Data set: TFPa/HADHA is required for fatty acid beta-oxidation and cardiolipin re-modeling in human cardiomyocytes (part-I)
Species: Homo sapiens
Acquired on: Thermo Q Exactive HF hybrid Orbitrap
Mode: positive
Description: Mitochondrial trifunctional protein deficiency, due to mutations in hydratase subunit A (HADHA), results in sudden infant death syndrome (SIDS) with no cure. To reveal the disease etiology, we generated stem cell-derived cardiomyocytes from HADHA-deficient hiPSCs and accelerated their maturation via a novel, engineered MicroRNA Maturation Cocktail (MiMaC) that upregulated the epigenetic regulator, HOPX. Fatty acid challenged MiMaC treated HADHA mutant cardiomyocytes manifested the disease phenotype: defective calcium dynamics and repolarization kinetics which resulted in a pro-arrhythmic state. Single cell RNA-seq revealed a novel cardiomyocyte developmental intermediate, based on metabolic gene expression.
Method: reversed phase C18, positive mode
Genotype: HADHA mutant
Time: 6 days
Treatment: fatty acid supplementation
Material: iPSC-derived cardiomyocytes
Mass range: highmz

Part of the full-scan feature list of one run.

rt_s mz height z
573 1659.3697 5.2e4 1
573 1656.8516 5.1e4 -
573 1624.8754 5.1e4 -
573 1635.3753 5.0e4 -
573 1630.3874 5.0e4 -
573 1454.2827 4.9e4 -
573 1435.9947 4.9e4 1
573 1665.3524 4.9e4 2
573 1715.8267 4.8e4 -
573 1725.3144 4.8e4 -
573 1603.3962 4.8e4 -
573 1752.7947 4.7e4 -
573 1471.3129 4.5e4 -
573 1527.4374 4.5e4 2
573 1535.4637 4.4e4 -
573 1655.3603 4.4e4 -
573 1572.4122 4.3e4 2
573 1671.8419 4.3e4 -
573 1701.8441 4.1e4 -
573 1627.8891 4.1e4 -
573 1502.4399 4.1e4 -
573 1644.3827 3.9e4 1
573 1460.0117 3.7e4 -
573 1471.4489 3.5e4 -
573 1651.8619 3.3e4 1
574 1636.3717 5.1e4 -
574 1526.4381 5.7e4 -
574 1610.8959 4.2e4 -
574 1697.3416 3.9e4 -
574 1570.9204 3.8e4 -
574 1738.4745 1.4e5 1
574 1593.9097 7.3e4 -
574 1559.9297 6.7e4 -
574 1556.4217 5.7e4 -
574 1639.3785 5.2e4 -
574 1601.9017 4.7e4 -
574 1614.3788 3.8e4 -
574 1446.9466 3.5e4 -
575 1596.9019 4.5e4 -
575 1700.8494 4.5e4 -
575 1591.4218 1.0e5 -
575 1651.3857 4.7e4 1
575 1778.7938 4.6e4 -
575 1626.8885 4.2e4 -
575 1716.8255 4.2e4 -
575 1570.4244 4.2e4 -
575 1706.8427 4.2e4 -
575 1629.3889 3.6e4 -
575 1653.8430 3.5e4 1
575 1563.4483 1.1e5 -
575 1560.4315 5.7e4 -
575 1531.4549 4.2e4 -
575 1618.3932 5.1e4 -
576 1511.9878 1.6e5 1
576 1720.8497 7.8e4 -
576 1539.9546 5.6e4 1
576 1780.8063 4.8e4 -
576 1596.3945 4.2e4 1
576 1707.8512 3.6e4 -
576 1696.3385 3.4e4 -
576 1522.4743 2.4e5 1
576 1604.9364 2.4e5 1
576 1511.4817 2.4e5 1
576 1203.3349 1.7e5 1
576 1202.3350 1.4e5 -
576 1663.8954 1.3e5 1
576 1562.4440 1.1e5 -
576 1592.4283 9.7e4 1
576 1621.4046 9.0e4 -
576 1609.8978 7.3e4 -
576 1722.8493 7.0e4 -
576 1650.3834 6.5e4 2
576 1582.9277 6.5e4 -
576 1679.3601 5.7e4 1
576 1530.4558 5.7e4 -
576 1642.8898 5.0e4 -
576 1709.8508 4.9e4 -
576 1692.3679 4.7e4 -
576 1564.4418 4.4e4 -
576 1651.8835 4.4e4 -
576 1767.4848 4.3e4 1
576 1302.9289 4.2e4 1
576 1569.9365 4.2e4 -
576 1703.8677 4.1e4 -
576 1616.3870 4.1e4 -
576 1602.9236 3.9e4 -
576 1586.8964 3.8e4 -
576 1765.8119 3.3e4 -
576 1533.4663 1.7e5 2
576 1753.7871 6.1e4 -
576 1751.7908 4.3e4 -
576 1762.8247 3.4e4 -
576 1705.8650 3.4e4 -
577 1512.9958 4.8e4 -
578 1781.8072 3.8e4 -
578 1663.3869 3.6e4 -
578 1754.7865 4.4e4 -
578 1546.4733 4.2e4 1
578 1535.9746 3.6e4 -
579 1545.9750 2.7e5 1
579 1603.9326 1.3e5 -
579 1779.8051 4.8e4 -
579 1607.9240 4.7e4 -
579 1462.0207 3.4e4 1
579 1524.4942 4.5e4 -
579 1630.9396 3.7e4 -
579 1645.9030 3.6e4 -
580 1472.9625 4.8e4 -
582 1548.9940 3.7e4 -
584 1571.9962 6.4e4 1
584 1529.0341 1.0e5 1
584 1550.0105 7.2e4 1
584 1508.0521 4.6e4 -
585 1507.0533 9.3e4 -
585 1528.0299 1.2e5 -
585 1523.0699 1.1e5 -
586 1524.0765 7.9e4 1
589 1426.9841 7.9e4 -
589 1422.0311 5.9e4 -
589 1653.4083 3.8e4 -
589 1470.9467 3.6e4 1
589 1814.5004 1.4e5 -
589 1448.9617 3.8e4 -
589 1819.4954 3.6e4 1
589 1841.5149 3.5e4 -
590 1473.9737 1.9e5 1
590 1495.9588 1.8e5 -
590 1553.9161 6.2e4 -
590 1815.5001 1.4e5 -
590 1425.9802 8.8e4 -
590 1818.4965 5.6e4 -
590 1447.9596 4.1e4 -
590 1406.0051 3.4e4 -
590 1451.9959 3.7e5 1
590 1430.0135 3.6e5 1
590 1447.0407 3.3e5 1
590 1496.9609 1.5e5 -
590 1816.4986 1.2e5 1
590 1403.9984 8.2e4 1
590 1421.0247 7.4e4 -
590 1812.5008 7.0e4 1
590 1554.9209 5.9e4 1
590 1576.3672 5.1e4 1
590 1842.5115 4.4e4 -
590 1469.9410 4.4e4 -
590 1652.4042 3.5e4 -
591 1509.4700 4.4e4 2
591 1498.4772 4.1e4 -
592 1499.4861 3.7e4 -
592 1582.9396 6.5e4 -
592 1602.3857 6.1e4 1
592 1678.4204 5.8e4 1
592 1832.4957 4.8e4 1
592 1781.4691 4.6e4 -
592 1510.4760 4.1e4 2
592 1516.9550 4.0e4 -
592 1699.8515 3.5e4 -
592 1858.5140 3.5e4 -
592 1580.9363 1.4e5 -
592 1704.4351 8.6e4 1
592 1806.4800 5.5e4 1
592 1523.4818 3.7e4 -
592 1512.4920 3.6e4 -
592 1508.9641 3.6e4 -
593 1500.4936 4.5e4 1
593 1859.5184 3.7e4 -
593 1579.9324 1.4e5 -
593 1637.8892 7.2e4 1
593 1522.4763 6.0e4 -
593 1695.8444 4.0e4 1
593 1698.8517 3.8e4 -
593 1521.9738 3.8e5 1
593 1581.9368 1.2e5 -
593 1511.4846 5.7e4 2
593 1664.9113 5.1e4 1
593 1780.4630 3.7e4 -
594 1628.4022 6.8e4 1
594 1515.9538 4.9e4 -
594 1583.9429 3.5e4 -
594 1697.8496 4.6e4 -
594 1730.4501 8.7e4 1
594 1607.9582 5.1e4 1
595 1482.0433 2.2e5 1
595 1504.0256 2.0e5 1
595 1499.0693 1.9e5 1
595 1276.3561 1.5e5 1
595 1526.0057 1.3e5 1
595 1654.4194 8.4e4 1
595 1756.4657 6.8e4 1
595 1606.9549 5.9e4 -
596 1656.4269 5.8e4 -
596 1548.9965 7.8e4 -
597 1547.9922 9.6e4 -
597 1680.4362 8.3e4 1
597 1782.4786 4.2e4 -
598 1783.4858 4.4e4 -
599 1707.4554 9.6e4 -
599 1706.4510 8.5e4 -
599 1708.4592 5.9e4 -
600 1732.4671 9.5e4 1
